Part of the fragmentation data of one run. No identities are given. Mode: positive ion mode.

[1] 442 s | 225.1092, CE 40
- big peaks: 84.9594 225.1096
- mid-size peaks: 72.9375 91.0539 92.0767 113.9633 116.9715 131.9735 133.9585 146.9996 149.9608 160.8784 219.8154

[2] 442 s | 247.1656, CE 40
- big peaks: 124.0868
- mid-size peaks: 73.6875 83.5876 85.7210 129.6184 166.7826

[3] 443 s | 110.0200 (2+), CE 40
- big peaks: 87.0040
- mid-size peaks: 96.0095 113.9634 131.9740
- small peaks: 56.9651 72.9371 76.5151 77.9988 87.5056 97.0095

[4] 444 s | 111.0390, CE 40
- big peaks: 56.9651 87.0041 96.0094
- mid-size peaks: 72.9370 77.0126 79.0177 86.0179 88.0039 88.0229 97.0096
- small peaks: 90.9476 108.9580

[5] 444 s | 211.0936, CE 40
- big peaks: 58.0653 83.9884 88.9524 151.0384 211.0956

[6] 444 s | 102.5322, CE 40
- big peaks: 56.9651
- mid-size peaks: 79.0179 88.0231

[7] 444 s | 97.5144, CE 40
- big peaks: 56.0498 56.9651 87.0040
- mid-size peaks: 72.9372 86.0062 90.9477 96.0091
- small peaks: 57.0450 74.9978 77.9986

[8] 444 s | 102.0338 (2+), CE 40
- big peaks: 56.9651 67.5100 76.5152 88.0233
- mid-size peaks: 58.5049 79.0179
- small peaks: 85.5206

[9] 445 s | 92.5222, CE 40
- big peaks: 60.9580 69.5064 78.5117
- mid-size peaks: 58.9611
- small peaks: 56.9650 63.4123 87.5173

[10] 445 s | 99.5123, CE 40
- big peaks: 56.9652 88.0231
- mid-size peaks: 79.0179 87.0042
- small peaks: 96.0091

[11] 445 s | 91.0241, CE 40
- big peaks: 56.9651
- mid-size peaks: 88.0229
- small peaks: 79.0177

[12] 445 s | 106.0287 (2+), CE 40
- big peaks: 64.9548 80.5101
- mid-size peaks: 56.9651 60.0447 62.1231 70.0654 71.5049 77.0200 83.5228 92.0182 97.3417 180.3420

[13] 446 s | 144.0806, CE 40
- big peaks: 84.9597 121.9659 122.0194 144.0811
- mid-size peaks: 56.9651 62.9294 78.9970 79.0178 88.0231 97.0076 102.9703 120.0233 120.9807
- small peaks: 99.0033

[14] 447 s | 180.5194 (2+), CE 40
- big peaks: 56.9651 111.9680 129.9787
- mid-size peaks: 53.5583 54.9469 79.6303 89.0599 116.0021 116.9660 124.0388 135.0555 160.0748 327.5683 338.9818
- small peaks: 101.1037 114.2866 136.3366 265.8890

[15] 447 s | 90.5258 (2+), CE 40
- big peaks: 56.9651 67.5100 76.5151
- mid-size peaks: 79.0177 85.5203 88.0231
- small peaks: 58.5047

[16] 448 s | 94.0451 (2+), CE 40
- big peaks: 71.0291 80.0343
- mid-size peaks: 59.5213 68.5265 71.5297
- small peaks: 72.0279 80.5352 82.5371 100.0243

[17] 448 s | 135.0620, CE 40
- big peaks: 56.9651 121.0887
- mid-size peaks: 71.0291 120.0810

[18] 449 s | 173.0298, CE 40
- big peaks: 99.0032 122.0192 150.0144
- mid-size peaks: 56.9651 71.9293 74.0599 90.9030 97.0077 107.9504 115.0231 125.9612 129.0203 138.0257 148.9768 149.9398
- small peaks: 72.9370 89.9398 130.9662

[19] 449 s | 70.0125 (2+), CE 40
- big peaks: 52.6212 56.9651 67.5099 76.5150 101.8901 116.4695

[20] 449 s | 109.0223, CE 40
- big peaks: 87.0040
- mid-size peaks: 86.0065 96.0095
- small peaks: 72.9371

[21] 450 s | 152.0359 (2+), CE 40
- big peaks: 56.9651 97.0096 115.0231 129.0201
- mid-size peaks: 70.9417 86.9932 91.0542 98.9748 100.0243 101.0249 103.3969 105.0031 106.0172 128.0192 138.0245 146.0298 146.6417 211.0289

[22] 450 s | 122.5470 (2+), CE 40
- big peaks: 56.9650 67.5099 76.5150 79.0179 88.0231
- mid-size peaks: 58.5047
- small peaks: 70.0126 85.5205 90.5259 97.0285

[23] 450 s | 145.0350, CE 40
- big peaks: 122.0191
- mid-size peaks: 62.9293 84.9597 97.0077 121.9660
- small peaks: 56.9651 78.9971 91.0542 99.0034 102.9703 118.0653

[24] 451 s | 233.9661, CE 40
- big peaks: 56.9653 68.9188 69.0049 84.9597 88.0169 120.0085 167.1001 232.0625

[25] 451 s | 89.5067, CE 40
- big peaks: 56.9651
- mid-size peaks: 79.0179
- small peaks: 72.0807 87.0040

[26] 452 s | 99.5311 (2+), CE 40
- big peaks: 56.9651 76.5152 87.0040
- mid-size peaks: 67.5099 79.0179 85.5206 88.0231 113.9635
- small peaks: 65.4531 72.9370 76.6451 77.3913 78.8128 98.0072 119.9107 131.9741 166.0842 195.0395

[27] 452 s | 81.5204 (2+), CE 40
- big peaks: 56.9651 67.5099 76.5150
- small peaks: 71.0292 85.5203

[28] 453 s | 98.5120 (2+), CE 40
- big peaks: 56.9651 76.5153 87.0040 113.9635 131.9742
- mid-size peaks: 67.5100 72.9370 79.0177 85.5206 88.0232 90.9474 96.0093
- small peaks: 57.0449 71.0492 108.9586

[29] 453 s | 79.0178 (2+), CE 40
- big peaks: 56.9651 67.5100 76.5151
- small peaks: 60.0446

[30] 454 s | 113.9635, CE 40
- big peaks: 71.0291 80.0344
- mid-size peaks: 72.9371 90.9476 91.0572

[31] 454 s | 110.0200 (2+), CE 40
- big peaks: 87.0040
- mid-size peaks: 96.0094 113.9634 131.9740
- small peaks: 56.9651 72.9372 76.5151 87.5055 88.0232 97.0096

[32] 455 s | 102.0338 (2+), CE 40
- big peaks: 56.9651 67.5100 76.5152 88.0231
- mid-size peaks: 58.5048 79.0179
- small peaks: 60.0447 85.5206 97.0285

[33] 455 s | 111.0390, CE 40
- big peaks: 56.9652 87.0040
- mid-size peaks: 72.9370 79.0179 88.0040 88.0230 96.0095 97.0095
- small peaks: 77.0129 98.0069 108.9584

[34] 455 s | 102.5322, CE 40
- big peaks: 56.9651 88.0231
- mid-size peaks: 79.0179

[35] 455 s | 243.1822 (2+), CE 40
- big peaks: 102.0913 123.1169
- mid-size peaks: 50.4544 57.9899 65.6480 81.0695 84.0808 112.5645 114.5207 130.7012 136.2597 137.0622 173.8869 202.1077 243.1851 332.6768

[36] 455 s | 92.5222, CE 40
- big peaks: 60.9580
- mid-size peaks: 58.9612 59.9612
- small peaks: 90.0193

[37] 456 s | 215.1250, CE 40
- big peaks: 215.1251
- mid-size peaks: 132.9993 141.9089 149.9399 154.9564

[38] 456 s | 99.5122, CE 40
- big peaks: 56.9651
- mid-size peaks: 79.0183 87.0040 88.0231 97.0092
- small peaks: 72.9370 74.0551 86.0179

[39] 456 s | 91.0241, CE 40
- big peaks: 56.9651
- small peaks: 79.0180 88.0235

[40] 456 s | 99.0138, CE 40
- big peaks: 56.9651 87.0040
- mid-size peaks: 72.9372 79.0180 88.0232 96.0095
- small peaks: 81.9595 88.0039 90.9474

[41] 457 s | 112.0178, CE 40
- big peaks: 56.9652 97.0096
- mid-size peaks: 56.9362 62.0035 77.0129 86.0182 88.0037 88.0232 89.0022 98.0074

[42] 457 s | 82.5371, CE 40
- big peaks: 54.0234 56.0499 56.9652 69.0160 71.0293 74.0962 80.0343

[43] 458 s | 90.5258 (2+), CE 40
- big peaks: 56.9651 67.5100 76.5152
- mid-size peaks: 58.5048 88.0233
- small peaks: 79.0180 85.5206

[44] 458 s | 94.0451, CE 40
- big peaks: 71.0291 80.0344
- small peaks: 62.0239 72.0280

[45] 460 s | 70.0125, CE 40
- big peaks: 56.9650 67.5100

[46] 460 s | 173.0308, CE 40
- big peaks: 122.0192 146.0600
- mid-size peaks: 90.9031 99.0032 125.9609 128.0494 148.9771 150.0143
- small peaks: 71.9293 89.9398 97.0076 107.9504 130.9666 149.9399

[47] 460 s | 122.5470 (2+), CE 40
- big peaks: 56.9650 67.5099 76.5152 79.0179 88.0231
- mid-size peaks: 58.5048
- small peaks: 70.0125 85.5206 97.0285

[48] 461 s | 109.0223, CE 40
- big peaks: 87.0040
- mid-size peaks: 86.0065 96.0095
- small peaks: 72.9372 77.9987

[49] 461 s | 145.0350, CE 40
- big peaks: 122.0192
- mid-size peaks: 62.9294 84.9597 97.0077 121.9660
- small peaks: 56.9650 78.9971 99.0030 102.9703

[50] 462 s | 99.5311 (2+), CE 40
- big peaks: 56.9651 76.5151
- mid-size peaks: 67.5100 85.5206 87.0041 88.0235 96.0096 113.9639
- small peaks: 50.6078 62.6404 77.0170 79.0185 97.0099 120.4154 130.7198 131.9739 180.3586

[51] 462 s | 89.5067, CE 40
- big peaks: 56.9651
- mid-size peaks: 79.0179
- small peaks: 87.0040

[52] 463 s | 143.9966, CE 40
- big peaks: 56.9651 84.9597 88.0231 97.0077 122.0191
- mid-size peaks: 62.9293 79.0179 102.9703 120.0233 120.9807 121.9659
- small peaks: 78.9970 99.0036

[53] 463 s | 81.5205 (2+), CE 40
- big peaks: 56.9652 67.5101 76.5152
- small peaks: 71.0290

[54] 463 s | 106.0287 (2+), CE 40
- big peaks: 64.9550 80.5103
- mid-size peaks: 76.7597 81.6951 92.0179 98.8316 149.6232

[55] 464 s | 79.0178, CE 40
- big peaks: 56.9651 67.5100 76.5152
- small peaks: 61.0400

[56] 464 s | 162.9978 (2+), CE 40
- big peaks: 80.9450 84.9597 116.9662 139.9820 140.0298
- mid-size peaks: 56.9651 120.9807
- small peaks: 98.9560 102.9704 146.0614 189.5283 220.0333 229.2059 230.1568 249.2855

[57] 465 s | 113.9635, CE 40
- big peaks: 71.0291 80.0344
- mid-size peaks: 72.9371 91.0573
- small peaks: 73.0467 90.9477

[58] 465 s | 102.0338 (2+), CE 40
- big peaks: 56.9651 67.5100 76.5151 88.0232
- mid-size peaks: 79.0179
- small peaks: 58.5048 60.0446 85.5207 97.0285

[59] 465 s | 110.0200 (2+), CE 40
- big peaks: 87.0040
- mid-size peaks: 96.0095 113.9635 131.9740
- small peaks: 56.9651 72.9371 76.5152 77.9985 87.5055 88.0232 90.9477

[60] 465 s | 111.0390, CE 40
- big peaks: 87.0040
- mid-size peaks: 56.9651 72.9372 77.0129 79.0177 88.0232 96.0094 97.0095
- small peaks: 86.0182 88.0043

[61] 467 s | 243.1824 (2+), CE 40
- big peaks: 102.0912
- mid-size peaks: 62.0602 81.0701 123.1170 243.1821 302.1952
- small peaks: 55.1273 65.4834 73.2342 75.0604 87.3349 108.5025 155.7411 189.9794 253.5549 268.0198 291.5894

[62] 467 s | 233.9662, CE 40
- big peaks: 51.9902 77.9920 83.9671 169.1080 209.1416 210.9490

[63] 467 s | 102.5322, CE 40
- big peaks: 56.9651 88.0233
- mid-size peaks: 79.0179

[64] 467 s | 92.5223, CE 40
- big peaks: 60.9580
- mid-size peaks: 58.9612
- small peaks: 73.8893 83.9052 88.1217

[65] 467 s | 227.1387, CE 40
- big peaks: 55.9347 84.9595
- mid-size peaks: 56.9652 84.0199 86.0964 90.9477 128.9509 181.9504 222.8898

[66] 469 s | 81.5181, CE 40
- big peaks: 56.9651
- small peaks: 71.0291

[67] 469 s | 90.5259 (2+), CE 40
- big peaks: 56.9651 67.5100 76.5151
- mid-size peaks: 79.0180 88.0229
- small peaks: 58.5049

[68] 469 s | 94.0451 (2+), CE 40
- big peaks: 71.0291 80.0344
- mid-size peaks: 59.5213 68.5265 71.5297
- small peaks: 72.0280 80.5350 82.5371 100.0243

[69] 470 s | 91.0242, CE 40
- big peaks: 56.9651
- mid-size peaks: 88.0232
- small peaks: 79.0180

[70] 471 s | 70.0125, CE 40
- big peaks: 56.9651 67.5100

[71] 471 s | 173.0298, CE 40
- big peaks: 99.0032 122.0195 146.0600 150.0143
- mid-size peaks: 71.9294 89.9399 90.9033 97.0078 107.9504 125.9605 148.9769 149.9407
- small peaks: 72.9372 128.0496 130.9667 132.0034

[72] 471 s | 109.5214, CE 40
- big peaks: 87.0040
- mid-size peaks: 96.0094
- small peaks: 72.9372 86.0065 90.9477

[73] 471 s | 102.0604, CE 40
- big peaks: 56.9651 88.0232
- mid-size peaks: 79.0179
- small peaks: 60.0447

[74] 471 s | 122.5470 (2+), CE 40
- big peaks: 56.9651 67.5100 76.5151 79.0179 88.0232
- mid-size peaks: 58.5048
- small peaks: 70.0126 85.5204 97.0286

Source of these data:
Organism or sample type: Canis lupus familiaris
Acquired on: Thermo Q Exactive Orbitrap
Material: serum
Sample: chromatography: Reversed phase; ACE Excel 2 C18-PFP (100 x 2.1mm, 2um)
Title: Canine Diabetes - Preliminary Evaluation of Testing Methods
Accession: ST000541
